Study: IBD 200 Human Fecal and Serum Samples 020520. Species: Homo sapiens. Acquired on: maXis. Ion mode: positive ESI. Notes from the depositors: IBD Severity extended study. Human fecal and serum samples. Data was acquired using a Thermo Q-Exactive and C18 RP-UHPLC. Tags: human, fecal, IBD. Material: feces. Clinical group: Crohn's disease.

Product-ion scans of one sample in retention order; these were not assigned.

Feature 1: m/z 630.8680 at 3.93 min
89.060 <0.47> 133.085 <1.00> 155.067 <0.35> 177.111 <0.56> 180.098 <0.44> 309.000 <0.32> 328.170 <0.40> 385.114 <0.33> 393.214 <0.38> 437.237 <0.35> 500.267 <0.33> 511.297 <0.49> 525.285 <0.70> 629.277 <0.38>

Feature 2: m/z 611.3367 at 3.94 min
87.043 <0.08> 89.058 <0.39> 99.044 <0.12> 111.046 <0.11> 131.069 <0.14> 133.086 <0.60> 155.073 <0.06> 177.111 <0.44> 199.102 <0.06> 217.105 <0.12> 261.135 <0.14> 283.182 <0.08> 287.148 <0.10> 288.153 <0.06> 303.171 <0.13> 305.155 <0.14> 331.181 <0.09> 349.179 <0.15> 375.205 <0.07> 389.172 <0.06> 393.203 <0.08> 481.260 <0.12> 488.203 <0.06> 503.261 <0.06> 521.253 <0.06> 524.514 <0.07> 600.339 <0.14> 608.316 <1.00> 608.815 <0.75> 609.319 <0.31> 609.815 <0.13>

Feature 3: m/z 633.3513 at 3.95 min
89.060 <0.83> 131.072 <0.17> 133.086 <1.00> 134.086 <0.27> 139.074 <0.18> 175.096 <0.25> 177.109 <0.57> 195.122 <0.21> 218.113 <0.16> 219.119 <0.17> 243.124 <0.31> 261.134 <0.28> 287.143 <0.24> 288.151 <0.15> 331.178 <0.21> 376.200 <0.14> 393.217 <0.22> 419.220 <0.27> 420.230 <0.22> 589.847 <0.15> 608.820 <0.17> 619.822 <0.20> 630.329 <0.50> 630.824 <0.16>

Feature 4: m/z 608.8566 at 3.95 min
87.045 <0.11> 89.059 <0.46> 111.043 <0.09> 133.085 <1.00> 155.070 <0.15> 177.110 <0.11> 239.150 <0.10> 243.124 <0.28> 261.125 <0.18> 262.130 <0.09> 283.179 <0.15> 303.173 <0.19> 305.151 <0.12> 349.182 <0.49> 371.225 <0.14> 375.204 <0.09> 393.210 <0.16> 437.246 <0.09> 481.264 <0.16> 600.336 <0.22> 600.823 <0.18> 606.270 <0.11> 606.305 <0.11> 607.232 <0.10> 607.292 <0.10>

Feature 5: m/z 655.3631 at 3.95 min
89.060 <0.60> 133.085 <0.85> 261.147 <0.29> 303.174 <0.34> 305.153 <0.41> 313.207 <0.25> 349.182 <0.45> 384.195 <0.26> 499.153 <0.31> 536.808 <0.29> 644.352 <0.45> 652.345 <0.94> 652.848 <1.00> 653.348 <0.64> 653.846 <0.55>

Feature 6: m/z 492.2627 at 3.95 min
137.023 <0.58> 162.095 <0.76> 206.079 <0.51> 303.172 <0.54> 306.157 <0.62> 352.134 <0.62> 379.142 <0.52> 443.135 <0.48> 489.742 <1.00> 490.201 <0.76>

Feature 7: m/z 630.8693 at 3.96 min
87.043 <0.20> 89.061 <0.99> 111.041 <0.16> 133.086 <1.00> 137.063 <0.18> 177.110 <0.64> 213.118 <0.15> 221.132 <0.22> 283.192 <0.18> 300.146 <0.16> 327.200 <0.21> 349.181 <0.25> 371.220 <0.30> 375.193 <0.16> 413.861 <0.18> 443.078 <0.16> 477.239 <0.15> 521.261 <0.17> 622.348 <0.25> 622.869 <0.28>

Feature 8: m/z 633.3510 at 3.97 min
89.059 <0.25> 95.048 <0.05> 120.077 <0.06> 131.068 <0.06> 133.085 <0.89> 134.091 <0.04> 144.076 <0.07> 155.068 <0.06> 173.076 <0.05> 177.111 <0.17> 195.117 <0.06> 217.103 <0.06> 219.126 <0.05> 230.114 <0.07> 239.150 <0.04> 252.133 <0.05> 261.136 <0.04> 283.175 <0.08> 305.153 <0.09> 318.166 <0.05> 331.177 <0.10> 349.184 <0.15> 353.207 <0.05> 375.207 <0.06> 393.208 <0.06> 409.184 <0.05> 437.249 <0.06> 438.243 <0.04> 565.285 <0.09> 622.342 <0.06> 622.853 <0.07> 623.362 <0.06> 630.326 <1.00> 630.832 <0.41> 631.277 <0.06> 631.337 <0.26>

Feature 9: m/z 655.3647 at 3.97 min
87.043 <0.11> 89.058 <0.36> 133.087 <0.29> 177.111 <0.48> 229.154 <0.13> 241.136 <0.13> 327.197 <0.12> 331.176 <0.15> 349.185 <0.18> 396.931 <0.11> 546.609 <0.11> 641.323 <0.13> 644.861 <0.12> 652.344 <1.00> 652.855 <0.36> 653.347 <0.43>

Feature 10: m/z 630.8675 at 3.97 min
89.059 <0.69> 90.062 <0.11> 111.043 <0.18> 133.085 <1.00> 157.088 <0.12> 177.110 <0.66> 199.097 <0.15> 201.123 <0.14> 230.111 <0.15> 239.146 <0.12> 261.133 <0.20> 269.136 <0.12> 271.116 <0.12> 283.142 <0.14> 283.168 <0.17> 287.154 <0.12> 305.165 <0.14> 331.171 <0.13> 349.178 <0.12> 371.231 <0.11> 437.228 <0.13> 438.242 <0.11> 459.245 <0.11> 565.279 <0.12> 622.048 <0.11> 622.349 <0.38> 622.850 <0.23>

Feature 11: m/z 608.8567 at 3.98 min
87.042 <0.16> 89.059 <0.44> 100.053 <0.05> 131.069 <0.08> 133.086 <1.00> 153.081 <0.06> 155.067 <0.07> 173.079 <0.05> 175.091 <0.06> 177.111 <0.41> 221.141 <0.10> 239.148 <0.06> 243.120 <0.12> 261.134 <0.05> 283.176 <0.05> 287.149 <0.05> 327.192 <0.09> 331.173 <0.11> 349.174 <0.05> 371.220 <0.04> 384.197 <0.06> 393.204 <0.05> 419.232 <0.10> 437.234 <0.06> 463.268 <0.05> 481.261 <0.07> 504.652 <0.04> 607.315 <0.08>

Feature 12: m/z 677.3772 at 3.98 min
89.058 <0.52> 133.084 <0.30> 303.164 <0.25> 305.158 <0.17> 375.196 <0.29> 393.210 <0.27> 437.240 <0.17> 621.147 <0.19> 674.354 <1.00> 674.846 <0.36> 675.341 <0.23> 675.849 <0.27>

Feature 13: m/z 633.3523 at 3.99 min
87.044 <0.13> 89.059 <0.71> 107.071 <0.06> 111.044 <0.07> 129.050 <0.06> 133.086 <0.89> 134.088 <0.06> 137.057 <0.08> 155.066 <0.12> 175.095 <0.07> 177.112 <0.30> 178.115 <0.06> 195.120 <0.08> 201.111 <0.09> 221.137 <0.14> 230.114 <0.06> 239.148 <0.17> 243.122 <0.13> 261.131 <0.07> 283.175 <0.18> 287.151 <0.11> 305.160 <0.13> 349.187 <0.15> 375.203 <0.18> 393.210 <0.11> 415.254 <0.07> 419.226 <0.08> 437.233 <0.11> 438.235 <0.07> 481.267 <0.07> 503.240 <0.06> 623.354 <0.08> 630.328 <1.00> 630.830 <0.33> 631.326 <0.25> 631.833 <0.10>

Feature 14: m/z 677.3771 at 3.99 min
89.059 <0.45> 132.961 <0.18> 133.084 <1.00> 177.116 <0.20> 239.159 <0.26> 261.125 <0.28> 303.136 <0.22> 305.152 <0.27> 306.174 <0.20> 385.098 <0.18> 393.210 <0.21> 437.224 <0.25> 509.108 <0.18> 628.094 <0.19> 655.356 <0.19> 674.358 <0.93> 674.861 <0.39> 675.387 <0.30> 675.843 <0.20>

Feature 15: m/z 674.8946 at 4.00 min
89.059 <0.82> 133.085 <1.00> 177.107 <0.44> 221.130 <0.23> 229.153 <0.29> 283.176 <0.27> 320.129 <0.25> 349.176 <0.35> 371.227 <0.30> 455.108 <0.25> 459.246 <0.25> 515.168 <0.24> 579.097 <0.27> 666.874 <0.28>

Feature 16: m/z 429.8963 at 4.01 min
218.080 <0.05> 219.087 <0.08> 307.094 <0.05> 324.097 <0.11> 334.082 <0.11> 335.089 <0.10> 350.077 <0.20> 351.087 <0.06> 352.093 <0.13> 353.101 <0.10> 355.117 <0.15> 365.101 <1.00> 366.104 <0.12> 378.134 <0.06> 383.112 <0.48> 384.115 <0.05> 396.144 <0.19> 397.142 <0.04> 414.154 <0.76> 415.158 <0.13>

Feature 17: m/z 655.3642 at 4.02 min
87.043 <0.07> 89.060 <0.42> 99.041 <0.07> 111.044 <0.08> 133.084 <1.00> 134.084 <0.06> 137.059 <0.08> 173.085 <0.09> 177.111 <0.51> 195.122 <0.16> 215.143 <0.07> 221.140 <0.21> 239.150 <0.11> 243.121 <0.12> 261.133 <0.12> 283.177 <0.15> 287.145 <0.20> 305.155 <0.11> 327.201 <0.13> 331.177 <0.19> 332.174 <0.07> 349.179 <0.13> 367.197 <0.07> 376.202 <0.08> 393.208 <0.12> 416.250 <0.07> 437.234 <0.11> 463.249 <0.09> 481.253 <0.17> 521.253 <0.08> 525.295 <0.07> 652.281 <0.07> 652.340 <0.80> 652.841 <0.72> 653.351 <0.35> 653.847 <0.10>

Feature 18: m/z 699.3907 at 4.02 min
87.045 <0.26> 89.062 <0.22> 133.085 <0.81> 177.109 <0.34> 265.166 <0.20> 303.172 <0.26> 305.157 <0.25> 373.192 <0.19> 416.189 <0.22> 644.011 <0.48> 689.385 <0.19> 696.369 <1.00> 696.881 <0.60> 697.269 <0.20> 697.368 <0.40> 697.853 <0.16>

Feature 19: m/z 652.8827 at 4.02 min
87.043 <0.17> 89.059 <0.35> 99.047 <0.08> 131.071 <0.13> 133.085 <1.00> 137.058 <0.12> 144.077 <0.16> 155.067 <0.14> 175.097 <0.09> 177.112 <0.38> 184.101 <0.08> 195.129 <0.07> 199.098 <0.12> 210.111 <0.10> 217.107 <0.06> 239.141 <0.06> 244.129 <0.07> 261.127 <0.07> 271.061 <0.06> 283.165 <0.08> 287.145 <0.08> 305.155 <0.13> 327.191 <0.05> 331.174 <0.06> 349.182 <0.10> 373.186 <0.06> 375.198 <0.07> 393.210 <0.09> 419.220 <0.09> 437.240 <0.07> 481.263 <0.16> 525.284 <0.10> 526.295 <0.10> 569.336 <0.06> 634.371 <0.06> 644.354 <0.12>

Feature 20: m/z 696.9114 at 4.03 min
89.058 <0.77> 133.085 <1.00> 155.068 <0.18> 177.111 <0.74> 283.182 <0.21> 303.174 <0.35> 327.205 <0.32> 401.213 <0.17> 411.230 <0.19> 419.227 <0.19> 525.244 <0.17> 685.346 <0.16> 688.387 <0.26>

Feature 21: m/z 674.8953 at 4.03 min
87.041 <0.11> 89.059 <0.45> 111.044 <0.10> 113.059 <0.13> 131.067 <0.14> 133.085 <1.00> 155.070 <0.09> 157.083 <0.13> 175.097 <0.12> 177.111 <0.40> 185.122 <0.08> 217.103 <0.21> 242.118 <0.09> 261.134 <0.16> 283.142 <0.13> 287.149 <0.22> 327.175 <0.11> 331.179 <0.08> 332.173 <0.11> 349.185 <0.11> 372.175 <0.11> 375.193 <0.09> 375.696 <0.10> 393.213 <0.11> 437.237 <0.11> 481.270 <0.12> 525.269 <0.14> 569.307 <0.18> 613.333 <0.10> 666.369 <0.22> 666.881 <0.23> 667.307 <0.09>

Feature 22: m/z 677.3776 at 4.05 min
87.043 <0.18> 89.059 <0.83> 95.048 <0.05> 111.044 <0.08> 113.059 <0.05> 131.068 <0.05> 133.085 <1.00> 134.089 <0.09> 137.058 <0.06> 155.069 <0.13> 175.098 <0.06> 177.113 <0.26> 195.121 <0.08> 199.096 <0.06> 217.105 <0.07> 221.138 <0.05> 239.149 <0.05> 243.123 <0.09> 261.133 <0.10> 283.172 <0.06> 287.149 <0.12> 305.157 <0.11> 331.176 <0.07> 349.182 <0.08> 375.205 <0.06> 393.207 <0.13> 437.236 <0.12> 438.238 <0.05> 481.267 <0.09> 525.294 <0.06> 569.317 <0.05> 674.356 <0.88> 674.860 <0.56> 675.361 <0.33> 675.861 <0.11>

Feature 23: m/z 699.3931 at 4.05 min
87.044 <0.17> 89.059 <1.00> 131.070 <0.16> 133.085 <0.53> 155.069 <0.26> 175.095 <0.11> 177.111 <0.58> 199.092 <0.16> 217.112 <0.13> 219.127 <0.09> 221.145 <0.20> 239.148 <0.13> 261.133 <0.13> 283.174 <0.10> 288.156 <0.13> 349.183 <0.13> 392.196 <0.10> 415.249 <0.09> 419.230 <0.16> 420.229 <0.09> 437.237 <0.28> 481.261 <0.17> 507.284 <0.11> 525.301 <0.17> 547.302 <0.11> 595.331 <0.12> 644.017 <0.16> 654.329 <0.09> 688.864 <0.16> 688.907 <0.18> 689.382 <0.16> 696.367 <0.96> 696.870 <0.88> 697.327 <0.20> 697.390 <0.24> 697.862 <0.19>

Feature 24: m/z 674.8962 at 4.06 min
87.044 <0.17> 89.059 <0.48> 113.059 <0.10> 131.069 <0.09> 133.085 <1.00> 134.086 <0.10> 137.061 <0.09> 153.054 <0.08> 153.084 <0.08> 155.072 <0.14> 177.110 <0.77> 199.099 <0.13> 208.100 <0.09> 239.153 <0.20> 243.123 <0.21> 261.140 <0.09> 272.152 <0.07> 283.176 <0.12> 294.169 <0.07> 305.165 <0.10> 327.204 <0.09> 331.178 <0.21> 371.226 <0.12> 372.231 <0.07> 375.193 <0.09> 393.218 <0.07> 415.243 <0.08> 437.233 <0.23> 438.242 <0.07> 481.253 <0.11> 525.284 <0.10> 547.319 <0.09> 552.310 <0.08> 567.859 <0.07> 666.878 <0.09> 673.277 <0.07>

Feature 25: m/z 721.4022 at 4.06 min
89.058 <0.31> 131.068 <0.15> 133.086 <1.00> 137.057 <0.13> 177.113 <0.33> 243.120 <0.18> 261.140 <0.11> 283.171 <0.15> 305.156 <0.12> 415.244 <0.20> 419.229 <0.13> 444.192 <0.12> 463.243 <0.13> 481.260 <0.14> 611.506 <0.11> 655.352 <0.12> 710.394 <0.16> 718.304 <0.15> 718.381 <0.48> 718.887 <0.35> 719.368 <0.13>

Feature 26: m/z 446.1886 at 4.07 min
165.054 <0.23> 193.048 <0.29> 207.064 <0.16> 217.050 <0.11> 233.106 <0.21> 292.075 <0.13> 297.110 <0.15> 307.096 <0.15> 308.106 <0.10> 309.080 <0.11> 319.061 <0.18> 321.073 <0.15> 324.099 <0.32> 325.104 <0.24> 327.090 <0.10> 327.125 <0.15> 334.083 <0.26> 335.054 <0.12> 335.089 <0.31> 337.069 <0.12> 338.113 <0.13> 339.125 <0.10> 341.100 <0.10> 350.079 <0.43> 351.081 <0.24> 352.094 <0.46> 353.100 <0.15> 355.116 <0.39> 365.101 <1.00> 366.104 <0.23> 367.113 <0.10> 368.091 <0.11> 383.111 <0.87> 384.113 <0.19> 428.169 <0.62> 429.177 <0.13>

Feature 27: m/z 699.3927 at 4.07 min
89.059 <0.80> 133.085 <1.00> 134.092 <0.10> 155.070 <0.21> 157.083 <0.09> 175.098 <0.10> 177.112 <0.72> 178.929 <0.09> 180.097 <0.12> 195.124 <0.13> 217.103 <0.10> 221.138 <0.24> 265.168 <0.14> 283.175 <0.13> 287.145 <0.22> 294.165 <0.10> 296.152 <0.09> 305.158 <0.12> 309.151 <0.10> 327.191 <0.12> 332.191 <0.10> 349.188 <0.09> 375.207 <0.11> 393.209 <0.21> 437.234 <0.26> 459.278 <0.14> 481.254 <0.15> 551.317 <0.12> 644.011 <0.13> 688.387 <0.33> 688.888 <0.16> 689.403 <0.13> 696.371 <0.74> 696.868 <0.47> 697.219 <0.10> 697.375 <0.28>

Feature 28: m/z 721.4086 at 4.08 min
89.060 <0.97> 131.069 <0.13> 133.085 <1.00> 177.112 <0.48> 199.090 <0.13> 217.102 <0.15> 221.134 <0.15> 261.128 <0.22> 265.164 <0.13> 283.173 <0.17> 305.154 <0.25> 306.163 <0.12> 313.969 <0.12> 327.197 <0.20> 328.202 <0.22> 331.167 <0.16> 349.183 <0.12> 353.130 <0.13> 375.207 <0.15> 460.235 <0.16> 479.176 <0.12> 481.263 <0.13> 565.283 <0.12> 580.333 <0.22> 666.950 <0.12> 699.395 <0.15> 710.400 <0.47> 710.894 <0.24> 718.385 <0.61> 718.887 <0.96> 719.389 <0.64>

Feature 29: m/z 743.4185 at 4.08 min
89.059 <0.53> 116.067 <0.22> 133.084 <1.00> 177.111 <0.86> 239.148 <0.27> 327.195 <0.30> 376.209 <0.31> 419.226 <0.50> 569.308 <0.36> 732.416 <0.31> 732.901 <0.23> 740.388 <0.44> 740.915 <0.76>

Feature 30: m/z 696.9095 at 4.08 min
89.059 <0.73> 111.046 <0.07> 131.071 <0.18> 133.084 <1.00> 134.089 <0.11> 135.072 <0.07> 135.089 <0.06> 137.057 <0.09> 153.053 <0.07> 173.077 <0.07> 177.111 <0.51> 188.104 <0.08> 219.111 <0.08> 221.137 <0.15> 243.122 <0.08> 283.167 <0.09> 287.154 <0.09> 305.160 <0.16> 327.200 <0.16> 331.173 <0.12> 349.183 <0.08> 371.225 <0.06> 375.218 <0.07> 393.207 <0.06> 415.260 <0.06> 419.227 <0.17> 437.228 <0.07> 438.235 <0.06> 459.272 <0.10> 481.269 <0.07> 569.295 <0.06> 688.387 <0.13> 688.889 <0.11> 693.344 <0.07>
